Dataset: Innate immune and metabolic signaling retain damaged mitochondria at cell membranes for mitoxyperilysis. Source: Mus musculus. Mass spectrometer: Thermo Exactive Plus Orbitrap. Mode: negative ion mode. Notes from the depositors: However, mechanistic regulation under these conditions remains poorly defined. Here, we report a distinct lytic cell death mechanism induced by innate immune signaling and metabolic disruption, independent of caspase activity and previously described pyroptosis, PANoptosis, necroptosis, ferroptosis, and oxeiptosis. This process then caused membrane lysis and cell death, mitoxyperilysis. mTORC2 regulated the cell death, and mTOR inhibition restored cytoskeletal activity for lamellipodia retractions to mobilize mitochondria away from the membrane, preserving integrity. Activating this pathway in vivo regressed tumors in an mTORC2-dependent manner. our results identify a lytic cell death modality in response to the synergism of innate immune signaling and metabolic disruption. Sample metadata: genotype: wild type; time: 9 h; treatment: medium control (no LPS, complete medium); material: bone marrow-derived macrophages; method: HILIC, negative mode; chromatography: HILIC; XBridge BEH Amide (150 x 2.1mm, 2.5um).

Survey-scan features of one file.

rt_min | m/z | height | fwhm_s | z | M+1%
13.97 | 176.9811 | 5.5e4 | 43 | - | -
13.97 | 495.2155 | 5.0e4 | 14 | - | -
13.97 | 108.9197 | 4.7e4 | 38 | - | -
13.97 | 695.3353 | 4.7e4 | 26 | - | -
13.97 | 694.6701 | 3.7e4 | 14 | - | -
14.01 | 70.9456 | 5.7e5 | 124 | - | -
14.01 | 142.9728 | 2.9e5 | 33 | - | -
14.01 | 837.9533 | 1.6e5 | 14 | 2 | 118
14.01 | 73.0291 | 1.5e5 | 19 | - | -
14.01 | 215.0098 | 1.1e5 | 308 | - | -
14.01 | 152.9365 | 1.0e5 | 45 | - | -
14.01 | 210.9314 | 8.2e4 | 86 | - | -
14.01 | 192.9585 | 8.1e4 | 48 | - | -
14.01 | 294.1538 | 6.2e4 | 10 | - | -
14.01 | 160.8196 | 5.7e4 | 10 | - | -
14.01 | 329.1272 | 4.8e4 | 12 | - | -
14.01 | 129.0921 | 3.8e4 | 12 | - | -
14.05 | 851.9683 | 4.2e5 | 19 | 2 | 93
14.05 | 140.9759 | 3.0e5 | 33 | - | -
14.05 | 702.8768 | 1.6e5 | 12 | 2 | 81
14.05 | 195.9759 | 1.5e5 | 33 | - | -
14.05 | 133.8870 | 1.2e5 | 57 | - | -
14.05 | 193.9788 | 1.1e5 | 26 | - | -
14.05 | 197.9731 | 7.8e4 | 24 | - | -
14.05 | 106.9227 | 4.7e4 | 17 | - | -
14.09 | 824.9433 | 1.3e5 | 12 | 2 | 74
14.09 | 125.9464 | 5.0e4 | 29 | - | -
14.09 | 300.1925 | 4.6e4 | 7 | - | -
14.09 | 696.0001 | 4.1e4 | 19 | - | -
14.13 | 838.9606 | 3.1e5 | 21 | 2 | 92
14.13 | 810.9271 | 1.8e5 | 12 | 2 | 105
14.13 | 144.9699 | 9.9e4 | 38 | - | -
14.13 | 217.0028 | 6.8e4 | 41 | - | -
14.13 | 330.1669 | 6.4e4 | 7 | - | -
14.17 | 89.9695 | 1.9e5 | 31 | - | -
14.17 | 513.1542 | 1.8e5 | 12 | 1 | 19
14.17 | 127.8699 | 1.5e5 | 12 | - | -
14.17 | 854.4740 | 9.3e4 | 12 | - | -
14.17 | 207.9339 | 7.5e4 | 17 | - | -
14.17 | 227.0673 | 7.4e4 | 16 | - | -
14.21 | 148.8638 | 8.3e5 | 31 | - | -
14.21 | 239.0590 | 7.0e5 | 14 | 1 | 12
14.21 | 261.0547 | 4.1e5 | 16 | 1 | 6
14.21 | 170.9108 | 8.7e4 | 26 | - | -
14.21 | 129.8693 | 8.7e4 | 38 | - | -
14.21 | 123.9492 | 6.0e4 | 50 | - | -
14.21 | 99.0087 | 5.7e4 | 16 | - | -
14.21 | 125.8694 | 4.5e4 | 47 | - | -
14.25 | 229.1555 | 1.2e6 | 9 | - | -
14.25 | 200.0482 | 6.7e5 | 12 | - | -
14.25 | 170.8321 | 6.0e5 | 28 | - | -
14.25 | 829.9535 | 4.6e5 | 14 | 2 | 85
14.25 | 227.1035 | 2.9e5 | 7 | - | -
14.25 | 187.0379 | 2.7e5 | 21 | - | -
14.25 | 330.9554 | 2.2e5 | 16 | - | -
14.25 | 202.0454 | 1.9e5 | 12 | - | -
14.25 | 332.9522 | 1.8e5 | 14 | - | -
14.25 | 183.8895 | 1.4e5 | 38 | - | -
14.25 | 172.8265 | 1.1e5 | 26 | - | -
14.25 | 255.9678 | 1.0e5 | 16 | - | -
14.25 | 828.9452 | 9.9e4 | 9 | - | -
14.25 | 162.7812 | 9.3e4 | 23 | - | -
14.25 | 334.9484 | 8.3e4 | 9 | - | -
14.25 | 131.8660 | 8.0e4 | 23 | - | -
14.25 | 157.1236 | 7.6e4 | 19 | - | -
14.25 | 162.8089 | 6.8e4 | 31 | - | -
14.25 | 158.8811 | 5.7e4 | 26 | - | -
14.29 | 167.8347 | 8.1e5 | 28 | - | -
14.29 | 147.0452 | 7.8e5 | 14 | - | -
14.29 | 295.9372 | 4.7e5 | 14 | - | -
14.29 | 129.8704 | 1.6e5 | 14 | - | -
14.29 | 185.8866 | 1.3e5 | 26 | - | -
14.29 | 168.9141 | 1.2e5 | 40 | - | -
14.29 | 297.9342 | 1.2e5 | 14 | - | -
14.29 | 315.9893 | 1.1e5 | 16 | - | -
14.29 | 162.8033 | 1.1e5 | 28 | - | -
14.29 | 74.9398 | 1.0e5 | 64 | - | -
14.29 | 164.8153 | 1.0e5 | 26 | - | -
14.29 | 160.8705 | 6.8e4 | 26 | - | -
14.29 | 162.8669 | 5.6e4 | 19 | - | -
14.29 | 257.9944 | 3.7e4 | 9 | - | -
14.33 | 75.0084 | 4.9e5 | 47 | - | -
14.33 | 823.9529 | 2.4e5 | 14 | 2 | 102
14.33 | 127.8734 | 2.3e5 | 23 | - | -
14.33 | 164.8745 | 1.0e5 | 33 | - | -
14.33 | 164.7817 | 9.7e4 | 28 | - | -
14.33 | 129.0194 | 8.3e4 | 14 | - | -
14.33 | 234.0805 | 8.0e4 | 19 | - | -
14.33 | 269.0542 | 8.0e4 | 7 | - | -
14.33 | 158.9163 | 7.5e4 | 26 | - | -
14.37 | 789.9227 | 7.9e5 | 12 | 2 | 92
14.37 | 816.9458 | 7.2e5 | 16 | 2 | 94
14.37 | 803.9380 | 4.6e5 | 16 | 2 | 100
14.37 | 162.8185 | 2.8e5 | 12 | - | -
14.37 | 160.8203 | 2.7e5 | 19 | - | -
14.37 | 162.8605 | 2.3e5 | 16 | - | -
14.37 | 160.8624 | 1.9e5 | 40 | - | -
14.37 | 162.8621 | 1.7e5 | 26 | - | -
14.37 | 189.0341 | 1.5e5 | 23 | - | -
14.37 | 164.8590 | 1.3e5 | 21 | - | -
14.37 | 166.9838 | 1.2e5 | 33 | - | -
14.37 | 467.2098 | 8.3e4 | 16 | - | -
14.37 | 160.8774 | 3.7e4 | 24 | - | -
14.41 | 293.1505 | 7.7e5 | 12 | - | -
14.41 | 190.0543 | 4.5e5 | 23 | - | -
14.41 | 138.8601 | 2.8e5 | 97 | - | -
14.41 | 127.8698 | 2.5e5 | 14 | - | -
14.41 | 129.8704 | 1.4e5 | 9 | - | -
14.41 | 782.9149 | 1.2e5 | 9 | - | -
14.41 | 164.8933 | 9.2e4 | 21 | - | -
14.41 | 160.7853 | 8.0e4 | 19 | - | -
14.41 | 162.8116 | 5.6e4 | 21 | - | -
14.41 | 162.8690 | 4.9e4 | 35 | - | -
14.44 | 259.9569 | 1.0e6 | 9 | - | -
14.44 | 166.0178 | 9.3e5 | 14 | - | -
14.44 | 125.8730 | 4.5e5 | 21 | - | -
14.44 | 261.9526 | 3.9e5 | 12 | - | -
14.44 | 833.4688 | 3.5e5 | 14 | 1 | 13
14.44 | 169.8320 | 2.7e5 | 26 | - | -
14.44 | 201.8020 | 2.4e5 | 14 | - | -
14.44 | 196.0285 | 2.2e5 | 14 | - | -
14.44 | 263.9498 | 1.6e5 | 12 | - | -
14.44 | 221.9835 | 1.2e5 | 14 | - | -
14.44 | 833.9703 | 1.1e5 | 16 | - | -
14.44 | 178.0180 | 1.1e5 | 12 | - | -
14.44 | 83.0248 | 9.3e4 | 9 | - | -
14.44 | 119.0351 | 7.2e4 | 21 | - | -
14.48 | 243.0619 | 7.7e5 | 9 | - | -
14.48 | 217.0295 | 4.6e5 | 12 | - | -
14.48 | 130.0509 | 4.2e5 | 12 | - | -
14.48 | 337.0473 | 4.0e5 | 9 | - | -
14.48 | 162.7844 | 2.1e5 | 26 | - | -
14.48 | 162.8171 | 2.0e5 | 12 | - | -
14.48 | 172.8290 | 1.6e5 | 31 | - | -
14.48 | 403.1137 | 1.6e5 | 12 | - | -
14.48 | 824.9576 | 1.2e5 | 21 | - | -
14.48 | 91.6330 | 1.2e5 | 35 | - | -
14.48 | 840.9655 | 1.1e5 | 33 | 2 | 82
14.48 | 134.0471 | 1.1e5 | 26 | - | -
14.48 | 162.8980 | 9.2e4 | 12 | - | -
14.48 | 153.0305 | 9.2e4 | 19 | - | -
14.48 | 162.7973 | 7.6e4 | 12 | - | -
14.48 | 160.8832 | 6.7e4 | 16 | - | -
14.48 | 88.0402 | 5.0e4 | 12 | - | -
14.48 | 138.0197 | 4.0e4 | 19 | - | -
14.48 | 826.9523 | 3.7e4 | 23 | - | -
14.52 | 290.0878 | 2.7e5 | 12 | - | -
14.52 | 154.8501 | 1.6e5 | 9 | - | -
14.60 | 307.1118 | 6.1e5 | 21 | 1 | 18
14.60 | 854.9215 | 1.7e5 | 14 | 1 | 70
14.60 | 229.1346 | 1.1e5 | 12 | - | -
14.60 | 868.4311 | 7.6e4 | 14 | 2 | 77
14.64 | 626.4313 | 3.1e5 | 12 | - | -
14.64 | 135.9208 | 1.1e5 | 7 | - | -
14.64 | 820.2519 | 8.1e4 | 9 | - | -
14.64 | 110.0129 | 7.2e4 | 9 | - | -
14.64 | 110.8867 | 5.8e4 | 9 | - | -
14.68 | 338.6885 | 1.1e6 | 12 | - | -
14.68 | 634.4204 | 1.1e6 | 9 | - | -
14.68 | 708.3539 | 1.1e6 | 9 | - | -
14.68 | 628.4284 | 9.4e5 | 12 | - | -
14.68 | 114.8941 | 8.0e5 | 12 | - | -
14.68 | 132.9464 | 7.0e5 | 12 | - | -
14.68 | 412.6210 | 6.9e5 | 9 | - | -
14.68 | 780.2900 | 6.3e5 | 9 | 1 | 27
14.68 | 552.4961 | 6.2e5 | 9 | - | -
14.68 | 562.4842 | 6.1e5 | 9 | - | -
14.68 | 710.3510 | 5.3e5 | 9 | - | -
14.68 | 702.3620 | 5.1e5 | 12 | - | -
14.68 | 778.2924 | 4.8e5 | 9 | - | -
14.68 | 636.4176 | 4.2e5 | 12 | - | -
14.68 | 488.5508 | 4.1e5 | 9 | - | -
14.68 | 854.2235 | 2.8e5 | 7 | - | -
14.68 | 264.7559 | 2.5e5 | 12 | - | -
14.68 | 134.9434 | 2.4e5 | 7 | - | -
14.68 | 784.2846 | 2.3e5 | 9 | - | -
14.68 | 856.2208 | 2.0e5 | 9 | - | -
14.68 | 858.2187 | 1.9e5 | 9 | - | -
14.68 | 700.3650 | 1.7e5 | 9 | - | -
14.68 | 340.6862 | 1.6e5 | 9 | - | -
14.68 | 892.8863 | 1.4e5 | 12 | - | -
14.68 | 232.9751 | 1.2e5 | 21 | - | -
14.68 | 227.1038 | 1.2e5 | 9 | - | -
14.68 | 784.4072 | 1.2e5 | 9 | 2 | 62
14.68 | 108.8895 | 1.0e5 | 7 | - | -
14.68 | 891.8868 | 7.9e4 | 12 | - | -
14.68 | 856.4221 | 7.9e4 | 14 | - | -
14.72 | 87.9724 | 2.7e5 | 23 | - | -
14.72 | 812.8728 | 2.4e5 | 7 | 2 | 74
14.72 | 188.8259 | 2.3e5 | 12 | - | -
14.72 | 89.9695 | 1.7e5 | 23 | - | -
14.72 | 851.3416 | 1.1e5 | 9 | 2 | 78
14.72 | 294.7318 | 8.5e4 | 14 | - | -
14.76 | 199.8049 | 8.4e5 | 16 | - | -
14.76 | 259.9570 | 4.3e5 | 12 | - | -
14.76 | 832.9685 | 3.3e5 | 12 | 2 | 68
14.76 | 227.1398 | 2.1e5 | 9 | - | -
14.76 | 160.7886 | 1.9e5 | 12 | - | -
14.76 | 162.7853 | 1.8e5 | 40 | - | -
14.76 | 115.0400 | 1.5e5 | 21 | - | -
14.76 | 869.9373 | 1.3e5 | 9 | 2 | 60
14.76 | 162.8950 | 1.2e5 | 30 | - | -
14.76 | 73.0291 | 1.1e5 | 28 | - | -
14.76 | 162.8702 | 8.4e4 | 16 | - | -
14.76 | 160.8734 | 6.6e4 | 16 | - | -
14.76 | 162.8975 | 3.7e4 | 9 | - | -
14.79 | 775.9073 | 1.2e6 | 12 | 2 | 82
14.79 | 166.0177 | 1.1e6 | 9 | - | -
14.79 | 257.9601 | 7.8e5 | 12 | - | -
14.79 | 167.8349 | 5.4e5 | 12 | - | -
14.79 | 243.0618 | 5.0e5 | 9 | - | -
14.79 | 170.8321 | 3.9e5 | 14 | - | -
14.79 | 196.0284 | 3.3e5 | 9 | - | -
14.79 | 127.8699 | 2.8e5 | 12 | - | -
14.79 | 160.8638 | 2.5e5 | 14 | - | -
14.79 | 169.8321 | 1.9e5 | 12 | - | -
14.79 | 261.9525 | 1.7e5 | 12 | - | -
14.79 | 160.8212 | 1.7e5 | 35 | - | -
14.79 | 164.8595 | 1.3e5 | 16 | - | -
14.79 | 123.9020 | 1.2e5 | 9 | - | -
14.79 | 172.8291 | 1.2e5 | 12 | - | -
14.79 | 178.0180 | 1.1e5 | 9 | - | -
14.79 | 804.4395 | 1.0e5 | 9 | - | -
14.79 | 157.0507 | 9.1e4 | 16 | - | -
14.79 | 179.0559 | 9.1e4 | 12 | - | -
14.79 | 172.8265 | 8.0e4 | 16 | - | -
14.79 | 193.8155 | 7.9e4 | 16 | - | -
14.83 | 72.9427 | 3.4e5 | 9 | - | -
14.83 | 129.0557 | 1.7e5 | 16 | - | -
14.83 | 145.0507 | 1.6e5 | 12 | - | -
14.83 | 160.8953 | 1.4e5 | 44 | - | -
14.83 | 187.0975 | 1.2e5 | 9 | - | -
14.83 | 113.0244 | 8.8e4 | 7 | - | -
14.83 | 129.8676 | 7.4e4 | 9 | - | -
14.83 | 162.8064 | 3.9e4 | 16 | - | -
14.87 | 75.0084 | 1.1e6 | 16 | - | -
14.87 | 131.0349 | 2.0e5 | 35 | - | -
14.87 | 159.0664 | 1.8e5 | 18 | - | -
14.87 | 173.0818 | 1.4e5 | 12 | - | -
14.87 | 119.0349 | 1.3e5 | 9 | - | -
14.87 | 98.0247 | 1.1e5 | 42 | - | -
14.87 | 88.0038 | 1.1e5 | 12 | - | -
14.87 | 112.9856 | 9.4e4 | 16 | - | -
14.87 | 116.0353 | 9.4e4 | 18 | - | -
14.87 | 103.0400 | 9.0e4 | 9 | - | -
14.91 | 91.6326 | 1.2e5 | 54 | - | -
14.95 | 790.4318 | 1.0e6 | 20 | 1 | 25
14.95 | 156.8777 | 1.0e6 | 20 | - | -
14.95 | 119.9469 | 8.9e5 | 16 | - | -
14.95 | 850.3890 | 4.6e5 | 14 | - | -
14.95 | 568.5795 | 4.6e5 | 18 | - | -
14.95 | 822.4060 | 3.8e5 | 14 | - | -
14.95 | 121.9441 | 2.7e5 | 20 | - | -
14.95 | 276.7888 | 2.3e5 | 16 | - | -
14.95 | 505.6274 | 2.3e5 | 14 | - | -
14.95 | 92.9514 | 2.3e5 | 9 | - | -
14.95 | 92.9370 | 2.2e5 | 7 | - | -
14.95 | 704.4909 | 2.2e5 | 9 | - | -
14.95 | 94.9346 | 1.9e5 | 9 | - | -
14.95 | 858.3766 | 1.7e5 | 14 | - | -
14.95 | 216.8333 | 1.4e5 | 14 | - | -
14.95 | 92.9030 | 1.0e5 | 16 | - | -
14.99 | 825.4017 | 4.1e5 | 14 | 1 | 68
14.99 | 802.4137 | 2.8e5 | 16 | - | -
14.99 | 672.5154 | 2.6e5 | 16 | - | -
14.99 | 92.9181 | 2.0e5 | 14 | - | -
14.99 | 884.3604 | 1.5e5 | 14 | 1 | 79
14.99 | 804.4106 | 1.4e5 | 9 | - | -
14.99 | 92.9160 | 5.8e4 | 11 | - | -
15.03 | 836.4276 | 2.9e5 | 14 | - | -
15.03 | 833.4303 | 2.0e5 | 14 | - | -
15.03 | 776.4699 | 1.7e5 | 11 | - | -
15.03 | 92.9519 | 1.7e5 | 14 | - | -
15.03 | 92.9388 | 8.5e4 | 11 | - | -
15.03 | 92.9171 | 6.9e4 | 14 | - | -
15.06 | 645.5331 | 5.4e5 | 14 | - | -
15.06 | 652.5228 | 4.7e5 | 14 | - | -
15.06 | 823.4048 | 4.5e5 | 14 | - | -
15.06 | 602.5912 | 4.5e5 | 16 | - | -
15.06 | 733.4708 | 3.2e5 | 14 | - | -
15.06 | 835.4267 | 2.9e5 | 16 | - | -
15.06 | 293.8227 | 1.8e5 | 7 | - | -
15.10 | 603.5895 | 5.6e5 | 14 | 1 | 47
15.10 | 601.5931 | 5.0e5 | 16 | - | -
15.10 | 746.4911 | 4.6e5 | 14 | - | -
15.10 | 629.5748 | 4.4e5 | 18 | - | -
15.10 | 92.9376 | 3.9e5 | 11 | - | -
15.10 | 657.5553 | 3.8e5 | 14 | - | -
15.10 | 745.4925 | 3.5e5 | 14 | - | -
15.10 | 515.6527 | 2.6e5 | 11 | - | -
15.10 | 837.4260 | 2.6e5 | 14 | - | -
15.10 | 807.4468 | 2.4e5 | 16 | - | -
15.10 | 808.4454 | 2.3e5 | 14 | - | -
15.10 | 864.4086 | 2.2e5 | 14 | - | -
15.10 | 157.8629 | 2.2e5 | 9 | - | -
15.10 | 839.4229 | 2.1e5 | 14 | - | -
15.10 | 777.4695 | 2.1e5 | 14 | - | -
15.10 | 778.4676 | 2.1e5 | 14 | - | -
15.10 | 644.5347 | 2.0e5 | 7 | - | -
15.10 | 127.8735 | 2.0e5 | 7 | - | -
15.10 | 166.8366 | 1.5e5 | 11 | - | -
15.10 | 717.5114 | 1.1e5 | 7 | - | -
15.10 | 547.3619 | 9.8e4 | 14 | - | -
15.10 | 92.9461 | 9.5e4 | 11 | - | -
15.14 | 660.5508 | 1.2e6 | 16 | - | -
15.14 | 659.5523 | 9.9e5 | 16 | - | -
15.14 | 661.5494 | 9.0e5 | 16 | - | -
15.14 | 662.5483 | 8.8e5 | 16 | 1 | 53
15.14 | 658.5537 | 8.3e5 | 16 | - | -
15.14 | 760.5122 | 7.8e5 | 11 | 1 | 66
15.14 | 688.5333 | 7.7e5 | 16 | - | -
15.14 | 698.5581 | 7.5e5 | 11 | 1 | 51
15.14 | 631.5718 | 7.5e5 | 16 | - | -
15.14 | 630.5735 | 7.3e5 | 11 | - | -
15.14 | 125.8732 | 7.0e5 | 11 | - | -
15.14 | 750.4872 | 6.6e5 | 11 | 1 | 39
15.14 | 822.4638 | 6.6e5 | 9 | - | -
15.14 | 690.5305 | 5.9e5 | 16 | - | -
15.14 | 748.4903 | 5.6e5 | 16 | - | -
15.14 | 691.5289 | 5.0e5 | 16 | - | -
15.14 | 513.6554 | 4.7e5 | 7 | - | -
15.14 | 692.5277 | 4.6e5 | 7 | - | -
15.14 | 514.6537 | 4.6e5 | 7 | - | -
15.14 | 600.5944 | 4.6e5 | 14 | - | -
15.14 | 749.4889 | 4.4e5 | 16 | - | -
15.14 | 336.7882 | 4.1e5 | 9 | - | -
15.14 | 687.5347 | 3.7e5 | 14 | - | -
15.14 | 187.8840 | 3.3e5 | 13 | - | -
15.14 | 574.6113 | 3.1e5 | 11 | - | -
15.14 | 706.5462 | 2.9e5 | 11 | - | -
15.14 | 638.6009 | 2.8e5 | 11 | - | -
15.14 | 275.9166 | 2.8e5 | 11 | - | -
15.14 | 865.4072 | 2.7e5 | 7 | - | -
15.14 | 183.8896 | 2.7e5 | 22 | - | -
15.14 | 756.5179 | 2.6e5 | 16 | - | -
15.14 | 788.4342 | 2.6e5 | 16 | - | -
15.14 | 570.6198 | 2.6e5 | 11 | - | -
15.14 | 804.4522 | 2.6e5 | 7 | - | -
15.14 | 696.5614 | 2.6e5 | 7 | - | -
15.14 | 628.5773 | 2.5e5 | 16 | - | -
15.14 | 452.7052 | 2.4e5 | 18 | - | -
15.14 | 220.8531 | 2.4e5 | 14 | - | -
15.14 | 847.4512 | 2.2e5 | 14 | - | -
15.14 | 222.8501 | 2.2e5 | 14 | - | -
15.14 | 334.7913 | 2.1e5 | 9 | - | -
15.14 | 516.6514 | 1.9e5 | 14 | - | -
15.14 | 599.5957 | 1.8e5 | 14 | - | -
15.14 | 634.5675 | 1.7e5 | 14 | - | -
15.14 | 877.4290 | 1.3e5 | 11 | - | -
15.17 | 412.7567 | 1.2e6 | 11 | - | -
15.17 | 820.4667 | 1.0e6 | 11 | - | -
15.17 | 640.5981 | 9.1e5 | 18 | - | -
15.17 | 530.6702 | 9.1e5 | 11 | - | -
15.17 | 646.5897 | 8.9e5 | 9 | - | -
15.17 | 164.9410 | 8.9e5 | 11 | - | -
15.17 | 472.7122 | 8.6e5 | 11 | - | -
15.17 | 672.5729 | 8.3e5 | 7 | - | -
15.17 | 142.8937 | 8.2e5 | 13 | - | -
15.17 | 689.5316 | 8.2e5 | 16 | - | -
15.17 | 182.8912 | 8.1e5 | 13 | - | -
15.17 | 704.5494 | 8.0e5 | 11 | - | -
15.17 | 256.0593 | 6.7e5 | 11 | - | -
15.17 | 673.5734 | 6.5e5 | 7 | - | -
15.17 | 671.5746 | 6.5e5 | 7 | - | -
15.17 | 759.5139 | 5.9e5 | 9 | - | -
15.17 | 632.5701 | 5.8e5 | 16 | - | -
15.17 | 590.6269 | 5.5e5 | 11 | - | -
15.17 | 670.5763 | 5.2e5 | 7 | - | -
15.17 | 814.4758 | 5.0e5 | 22 | - | -
15.17 | 614.6145 | 4.2e5 | 7 | - | -
15.17 | 615.6140 | 4.0e5 | 7 | - | -
15.17 | 874.4330 | 3.6e5 | 9 | - | -
15.17 | 218.8741 | 3.6e5 | 13 | - | -
15.17 | 817.4726 | 2.9e5 | 7 | - | -
15.17 | 414.7535 | 2.9e5 | 11 | - | -
15.17 | 824.4608 | 2.8e5 | 16 | - | -
15.17 | 675.5701 | 2.7e5 | 11 | - | -
15.17 | 669.5772 | 2.7e5 | 7 | - | -
15.17 | 298.8362 | 2.6e5 | 9 | - | -
15.17 | 277.9131 | 2.5e5 | 7 | - | -
15.17 | 648.5866 | 2.4e5 | 14 | - | -
15.17 | 848.4495 | 2.3e5 | 7 | - | -
15.17 | 454.7024 | 2.3e5 | 9 | - | -
15.17 | 849.4484 | 2.3e5 | 7 | - | -
15.17 | 260.0232 | 1.9e5 | 13 | - | -
15.21 | 664.6429 | 1.2e6 | 9 | - | -
15.21 | 206.9355 | 1.1e6 | 9 | - | -
15.21 | 276.8324 | 1.1e6 | 11 | - | -
15.21 | 724.5997 | 1.1e6 | 9 | - | -
15.21 | 726.5965 | 1.0e6 | 9 | - | -
15.21 | 604.6859 | 9.9e5 | 9 | - | -
15.21 | 840.5193 | 8.4e5 | 7 | - | -
15.21 | 612.6758 | 8.0e5 | 7 | - | -
15.21 | 280.8264 | 7.6e5 | 9 | - | -
15.21 | 782.5594 | 7.4e5 | 7 | - | -
15.21 | 842.5159 | 6.8e5 | 9 | - | -
15.21 | 722.6025 | 6.5e5 | 7 | - | -
15.21 | 178.9252 | 6.2e5 | 9 | - | -
15.21 | 146.9832 | 5.8e5 | 11 | - | -
15.21 | 230.9800 | 5.1e5 | 16 | - | -
